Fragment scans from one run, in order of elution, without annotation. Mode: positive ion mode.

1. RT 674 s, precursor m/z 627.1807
high [above 40% of base peak]: m/z 226.9530, 624.4498, 624.9407

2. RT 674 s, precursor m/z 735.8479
mid [10-40%]: m/z 108.0899, 117.0952, 186.1252, 389.2539, 395.2559, 409.2628, 419.2566, 424.2769, 438.2900, 438.7939, 447.2910, 453.2938, 482.3132, 687.8103, 688.1408, 696.7014, 716.1550, 716.4901, 733.4871
high [above 40% of base peak]: m/z 686.8015, 687.1384, 687.4796

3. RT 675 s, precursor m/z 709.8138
low [below 10%]: m/z 688.4786, 696.9631, 706.1444, 706.4811, 706.8133, 707.1389, 708.2195
mid [10-40%]: m/z 687.8057, 688.1383, 707.4669, 707.7202, 707.9680
high [above 40% of base peak]: m/z 686.8016, 687.1370, 687.4713

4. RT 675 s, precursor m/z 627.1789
high [above 40% of base peak]: m/z 216.9242, 226.9563, 585.3133, 624.1049

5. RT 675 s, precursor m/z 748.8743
high [above 40% of base peak]: m/z 157.1050, 389.2491, 417.2693, 438.2836, 447.2923, 475.3065, 496.3331, 504.3275, 505.3344, 533.3471, 554.3627, 686.8066, 687.1358, 687.4680, 701.4800, 701.8134, 737.5027, 745.1650, 745.4960, 745.8342, 746.5062, 747.0060

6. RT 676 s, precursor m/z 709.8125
low [below 10%]: m/z 688.4814, 692.4655, 706.1520, 706.4827, 706.8187, 707.1435, 707.4636, 707.9692, 708.2209
mid [10-40%]: m/z 687.8076, 688.1441, 707.7185
high [above 40% of base peak]: m/z 686.8018, 687.1373, 687.4709

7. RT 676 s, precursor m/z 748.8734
mid [10-40%]: m/z 359.2216, 504.3261, 505.3331, 525.3584, 563.3745, 687.7979, 746.8296
high [above 40% of base peak]: m/z 388.2435, 438.2902, 446.2836, 447.2926, 496.3282, 679.4545, 686.7996, 687.1452, 701.4800, 701.8141, 745.1616, 745.4934, 745.8343, 746.7536, 747.0086

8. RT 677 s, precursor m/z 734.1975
mid [10-40%]: m/z 117.0939, 380.2537, 389.2530, 438.2882, 447.2942, 453.2943, 477.3007, 482.3133, 525.3524, 540.3521, 554.3694, 563.3786, 593.3794, 679.4560, 687.8035, 730.8323, 731.4927, 731.8324
high [above 40% of base peak]: m/z 686.8040, 687.1359, 687.4752, 731.1620

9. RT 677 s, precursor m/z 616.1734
high [above 40% of base peak]: m/z 612.9139

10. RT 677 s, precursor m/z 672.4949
mid [10-40%]: m/z 175.1369, 381.2445, 410.2482, 483.3071, 621.4041
high [above 40% of base peak]: m/z 87.0492, 108.0891, 117.0961, 157.1264, 166.1303, 233.1764, 331.2134, 380.2488, 389.2505, 439.2758, 447.2882, 505.3328, 563.3784, 606.3918, 670.4488, 670.6909, 670.9362

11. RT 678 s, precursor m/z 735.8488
mid [10-40%]: m/z 117.0943, 175.1370, 361.2204, 395.7555, 409.2691, 424.2725, 453.7977, 467.3096, 482.3136, 505.3378, 511.3347, 569.3784, 732.9839, 733.2395, 733.7350
high [above 40% of base peak]: m/z 453.2929, 679.4572, 686.8017, 687.1331, 687.4713, 733.4892

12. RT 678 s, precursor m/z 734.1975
mid [10-40%]: m/z 117.0944, 409.2642, 424.2744, 438.2893, 447.2909, 453.7986, 467.3108, 482.3172, 511.3354, 540.3511, 563.3720, 679.4599, 687.8101, 709.4676, 714.2319, 731.5031, 731.8318
high [above 40% of base peak]: m/z 453.2926, 686.8050, 687.1355, 687.4702, 731.1687

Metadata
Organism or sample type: Mus musculus
Acquired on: impact
Study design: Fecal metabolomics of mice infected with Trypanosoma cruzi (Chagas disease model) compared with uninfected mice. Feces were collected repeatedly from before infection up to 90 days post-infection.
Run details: latitude and longitude as deposited: 32.84 N, 117.26 W; time: day 14 post-infection; material: feces; health: healthy; method: LC-MS C18 positive ESI, maXis Impact; treatment: uninfected control; extract: 50% methanol; infection phase: post
